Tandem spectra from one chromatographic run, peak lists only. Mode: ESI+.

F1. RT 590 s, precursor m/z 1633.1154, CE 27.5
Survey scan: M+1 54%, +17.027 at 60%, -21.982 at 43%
146.9823 183
158.2419 54
160.3938 45
184.0738 999
185.0767 62
198.0887 58
256.3288 65
321.0000 62
373.9681 65
389.8644 66
391.4175 70
423.8555 74
471.3990 68
623.4963 87
624.5076 121
721.4906 70
757.3751 84
1493.7380 94
1604.6552 96

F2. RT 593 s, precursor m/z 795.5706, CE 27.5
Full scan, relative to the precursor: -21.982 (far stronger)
81.0701 37
86.0967 348
87.1002 50
91.9515 129
95.0858 44
146.9822 999
147.9864 39
184.0739 633
185.0772 95
186.0794 44
590.5236 201
611.5009 56
612.5067 468
736.5003 94

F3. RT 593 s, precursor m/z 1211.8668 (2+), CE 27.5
170.4406 51
176.6078 48
190.0367 56
239.8223 67
362.2860 75
365.0193 78
412.9381 80
490.2137 77
491.1639 70
588.6792 74
601.5256 168
602.5172 100
623.5029 999
624.5070 456
649.5176 590
650.1151 80
650.5272 204
747.5011 524
748.5031 175
773.5131 220
795.5948 86
806.5703 551
807.5756 248
832.5831 285
1025.4658 81
1202.5726 99
1351.3170 93
2348.1233 107

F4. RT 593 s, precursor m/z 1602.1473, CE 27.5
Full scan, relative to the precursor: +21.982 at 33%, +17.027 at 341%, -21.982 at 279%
118.8123 94
146.9817 426
184.0739 999
198.0906 124
237.1242 133
382.5067 141
408.7895 173
423.2444 171
498.3253 150
597.4992 160
623.5048 644
635.5046 509
747.4969 395
759.4920 190
806.5664 208

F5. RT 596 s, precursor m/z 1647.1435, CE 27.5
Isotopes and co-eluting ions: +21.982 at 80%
184.0739 999
185.0776 46
623.5006 42
624.5130 33
666.4688 36
779.3514 36
841.1675 35
1085.6810 42

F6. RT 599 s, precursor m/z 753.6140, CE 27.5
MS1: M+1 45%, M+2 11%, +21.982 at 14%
184.0741 999

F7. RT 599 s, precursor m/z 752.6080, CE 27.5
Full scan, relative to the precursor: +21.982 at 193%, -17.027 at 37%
86.0968 31
184.0740 999

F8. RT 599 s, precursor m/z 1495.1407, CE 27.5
113.9036 50
125.0002 50
146.9823 557
184.0738 789
305.9745 42
342.7358 50
378.0909 50
491.2548 56
525.2993 47
627.5326 147
647.5004 72
649.5194 999
773.5115 364
784.5754 67
832.5782 213
1143.1147 52

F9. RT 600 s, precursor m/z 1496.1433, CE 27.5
146.9825 587
184.0741 999
185.0780 76
201.7756 46
230.7327 51
281.7866 60
336.9328 51
482.1429 53
498.2539 62
627.5311 91
628.5367 115
649.5205 688
650.5236 583
773.5153 252
774.5059 174
832.5781 96
833.5878 116

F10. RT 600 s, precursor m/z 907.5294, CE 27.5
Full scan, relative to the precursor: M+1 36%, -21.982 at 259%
91.9478 97
91.9540 154
218.9830 42
221.9478 41
268.9804 45
286.9910 999
305.0023 73
309.2784 60
511.0068 52
611.6699 43
669.7797 46
693.2972 52
701.8808 47
907.5219 181

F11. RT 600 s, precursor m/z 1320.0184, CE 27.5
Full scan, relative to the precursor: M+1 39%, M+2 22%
91.9517 999
93.1202 267
146.9827 791
172.8893 263
190.9294 286
217.0228 258
217.1763 314
489.0000 320
618.0922 284
623.5016 479
779.3761 298

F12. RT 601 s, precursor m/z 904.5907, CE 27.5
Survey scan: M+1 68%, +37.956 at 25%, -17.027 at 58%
75.2926 238
83.9815 250
89.0606 387
91.9497 999
229.5193 279
261.6745 314
281.3756 315

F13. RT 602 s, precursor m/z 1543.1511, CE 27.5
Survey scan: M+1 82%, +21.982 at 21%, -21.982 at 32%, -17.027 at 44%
110.0852 34
122.9236 41
132.7062 33
146.9823 98
168.7021 31
182.1640 33
184.0739 999
185.0774 51
226.7225 32
573.6579 39
623.5023 43
649.5217 53
741.1365 36
884.0247 38
1197.2462 40

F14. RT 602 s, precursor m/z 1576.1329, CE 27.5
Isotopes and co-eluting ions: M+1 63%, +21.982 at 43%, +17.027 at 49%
110.9529 38
146.9821 87
167.3380 38
184.0741 999
203.5658 38
227.2535 42
231.7582 52
236.1201 44
258.9556 57
273.8166 53
352.8393 50
366.7811 48
767.6867 61

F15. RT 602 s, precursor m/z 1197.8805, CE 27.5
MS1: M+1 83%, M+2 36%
535.4352 39
685.4377 999
726.4675 36

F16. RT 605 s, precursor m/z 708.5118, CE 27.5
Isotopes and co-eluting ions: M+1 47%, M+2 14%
55.0296 48
91.9490 64
184.0744 59
439.2043 140
495.2678 999
551.3304 951
607.3933 496
663.4556 127

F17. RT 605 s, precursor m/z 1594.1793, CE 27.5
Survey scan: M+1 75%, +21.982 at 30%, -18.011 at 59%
146.9816 47
184.0740 999

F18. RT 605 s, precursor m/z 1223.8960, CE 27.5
561.4503 65
685.4377 999
726.4652 37

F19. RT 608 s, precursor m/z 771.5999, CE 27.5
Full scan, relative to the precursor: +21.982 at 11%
86.0966 35
91.9526 36
184.0740 999
185.0775 226
186.0784 175

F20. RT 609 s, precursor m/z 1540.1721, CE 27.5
184.0739 999

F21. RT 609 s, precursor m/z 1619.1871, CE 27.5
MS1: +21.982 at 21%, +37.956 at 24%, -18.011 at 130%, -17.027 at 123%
124.9999 37
146.9821 177
184.0739 999
185.0772 60
198.0891 48
623.5039 238
624.5054 136
649.5204 47
747.4954 76
748.4998 43
749.5062 31
757.5355 31
774.5206 60
806.5734 108
807.5839 40
921.3683 34

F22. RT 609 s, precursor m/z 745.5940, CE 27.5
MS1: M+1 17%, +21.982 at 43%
91.9532 56
184.0739 999
185.0776 135

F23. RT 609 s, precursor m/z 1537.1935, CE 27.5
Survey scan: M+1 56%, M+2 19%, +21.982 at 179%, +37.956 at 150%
125.0000 31
184.0739 999
185.0780 37

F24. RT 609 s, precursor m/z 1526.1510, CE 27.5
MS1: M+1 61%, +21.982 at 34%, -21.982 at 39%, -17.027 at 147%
184.0739 999

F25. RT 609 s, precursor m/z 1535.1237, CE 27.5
125.0005 71
184.0739 999
185.0773 89
623.5005 37

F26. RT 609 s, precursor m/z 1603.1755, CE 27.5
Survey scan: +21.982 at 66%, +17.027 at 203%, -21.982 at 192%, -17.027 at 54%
114.8057 33
125.0002 47
146.9822 577
162.0870 47
183.0089 51
184.0740 999
185.0786 85
198.0898 166
207.9690 51
232.9822 57
243.4447 52
247.6090 48
250.6421 57
259.4999 51
279.5628 56
385.2433 72
432.3821 71
491.2621 70
553.9683 63
611.5048 98
623.5027 911
624.5035 286
625.7993 77
649.5215 320
747.4918 402
757.5248 85
758.5200 101
806.5737 275
807.5624 124
832.5815 104

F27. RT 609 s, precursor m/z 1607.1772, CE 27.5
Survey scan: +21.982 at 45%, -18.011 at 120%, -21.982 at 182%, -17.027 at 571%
125.0000 30
146.9816 112
184.0739 999
185.0769 86
623.5073 107
624.5077 88
747.5012 68
748.4958 36
807.5737 37
987.4040 34

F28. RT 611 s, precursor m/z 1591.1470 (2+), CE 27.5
313.2749 39
601.5206 108
602.5237 47
623.5031 999
624.5063 518
747.4962 570
748.5001 317
806.5699 635
807.5731 413

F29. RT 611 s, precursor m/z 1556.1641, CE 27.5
184.0740 999
784.5886 32

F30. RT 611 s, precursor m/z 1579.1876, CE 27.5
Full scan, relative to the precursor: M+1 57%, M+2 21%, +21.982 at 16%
146.9822 40
184.0740 999
185.0775 51
623.5044 61

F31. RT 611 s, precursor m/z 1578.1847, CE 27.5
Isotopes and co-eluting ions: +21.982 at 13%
146.9823 42
184.0740 999
611.5047 37
623.5019 80
794.5952 31

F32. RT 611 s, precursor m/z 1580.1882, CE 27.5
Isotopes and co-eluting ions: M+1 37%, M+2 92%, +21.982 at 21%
125.0002 32
146.9824 48
184.0740 999
185.0775 91
198.0897 30
623.5036 86
624.5091 53
747.4949 37

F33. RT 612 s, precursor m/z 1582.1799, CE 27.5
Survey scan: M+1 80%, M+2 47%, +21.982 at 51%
146.9824 34
184.0739 999
623.5017 84

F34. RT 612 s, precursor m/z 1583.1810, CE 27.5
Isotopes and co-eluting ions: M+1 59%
146.9821 52
184.0739 999
185.0774 65
623.5043 135
624.5075 46
747.4977 51
806.5641 40

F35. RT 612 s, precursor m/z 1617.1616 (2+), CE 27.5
313.2763 48
435.3045 33
599.0817 35
601.5237 97
602.5273 45
623.5029 999
624.5065 573
625.4044 38
625.5101 65
627.5431 113
649.5187 778
650.5230 369
673.5201 53
674.5278 38
675.5300 52
731.5009 39
747.4960 592
748.5000 314
773.5139 355
774.5169 217
799.5243 40
806.5700 708
807.5726 467
808.5813 57
832.5834 450
833.5866 341
834.6060 49
835.1623 36
847.0099 35
858.6045 56
1499.0375 42
2206.5513 46
2302.7859 43

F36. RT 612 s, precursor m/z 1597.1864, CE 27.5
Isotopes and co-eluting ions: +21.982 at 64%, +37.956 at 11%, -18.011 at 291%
125.0001 31
146.9821 68
184.0739 999
185.0775 147
186.0785 40
623.5027 139
624.5048 60
747.4995 41
806.5670 45

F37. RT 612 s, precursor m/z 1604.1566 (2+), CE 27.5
313.2734 40
491.2578 36
601.5218 81
602.5287 38
611.5030 38
623.5031 999
624.5060 350
625.5103 58
627.5350 34
649.5192 347
650.5238 114
747.4968 543
748.5029 224
773.5065 180
774.5191 69
794.5983 137
806.5699 628
807.5740 313
808.5822 64
810.5982 45
820.5860 33
832.5864 231
833.5873 112

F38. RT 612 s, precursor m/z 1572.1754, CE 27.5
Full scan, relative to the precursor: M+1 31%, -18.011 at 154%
146.9817 37
184.0740 999
185.0775 167
186.0786 70
623.5020 70
624.5101 31

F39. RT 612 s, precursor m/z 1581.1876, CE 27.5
124.9997 34
146.9819 53
184.0739 999
185.0773 122
186.0784 35
198.0894 35
623.5018 86
624.5042 42
806.5730 35

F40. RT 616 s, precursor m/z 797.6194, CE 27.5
86.0967 53
184.0739 999
185.0774 215
186.0782 100

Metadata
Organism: Mus musculus
Acquired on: Thermo Q Exactive Orbitrap
Study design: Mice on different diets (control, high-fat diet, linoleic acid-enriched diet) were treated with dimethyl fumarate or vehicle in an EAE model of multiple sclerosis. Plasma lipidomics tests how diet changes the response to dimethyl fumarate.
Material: blood plasma
Treatment: vehicle
Medium: linoleic acid-enriched diet
Sample: sample source: Plasma; diet: LA
Dataset: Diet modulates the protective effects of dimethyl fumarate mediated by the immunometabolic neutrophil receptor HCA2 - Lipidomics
